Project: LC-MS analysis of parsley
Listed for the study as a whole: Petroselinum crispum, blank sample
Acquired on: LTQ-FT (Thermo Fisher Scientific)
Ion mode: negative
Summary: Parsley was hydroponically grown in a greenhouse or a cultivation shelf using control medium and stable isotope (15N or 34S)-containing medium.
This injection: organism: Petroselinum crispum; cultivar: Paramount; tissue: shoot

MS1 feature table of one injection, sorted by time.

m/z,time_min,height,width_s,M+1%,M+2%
709.2924,36.47,1.9e4,14,28,-
731.3345,36.47,1.7e4,19,34,-
885.3598,36.50,6.0e4,15,38,-
719.2983,36.50,2.1e4,12,30,-
797.2721,36.50,1.8e4,19,36,-
671.2769,36.54,2.4e4,19,45,-
377.1456,36.54,2.3e4,23,-,-
665.2301,36.54,2.0e4,21,-,-
415.1379,36.54,1.7e4,19,-,-
757.3138,36.54,1.7e4,17,43,-
903.3712,36.54,1.7e4,15,34,-
587.2561,36.57,8.7e4,15,22,-
751.3605,36.57,3.8e4,13,36,-
771.3289,36.57,3.5e4,17,38,-
811.3237,36.57,2.7e4,15,43,-
799.3240,36.57,2.4e4,17,41,-
777.3393,36.61,4.7e4,15,33,-
621.2977,36.61,3.6e4,15,25,-
477.1982,36.61,3.5e4,19,23,-
525.2194,36.61,3.4e4,21,-,-
479.1199,36.61,2.9e4,15,27,-
967.4233,36.61,1.9e4,13,29,-
455.1774,36.61,1.8e4,28,-,-
755.2403,36.61,1.7e4,13,35,-
461.1093,36.65,4.0e4,17,25,-
901.3556,36.69,2.2e4,14,40,-
529.2506,36.72,2.7e4,14,27,-
561.2193,36.72,2.6e4,18,30,-
393.1770,36.72,1.9e4,21,-,-
341.0882,36.75,2.3e4,16,16,-
475.1461,36.75,2.3e4,16,-,-
685.1623,36.78,7.9e4,14,34,-
509.2245,36.78,5.8e4,16,22,-
487.1462,36.78,5.4e4,40,-,-
655.1517,36.81,4.8e4,14,33,-
163.0398,36.81,2.1e4,8,-,-
803.2983,36.81,2.0e4,39,46,-
1131.3404,36.81,1.7e4,9,42,-
847.2882,36.85,6.5e4,14,39,-
835.3260,36.85,2.3e4,12,53,-
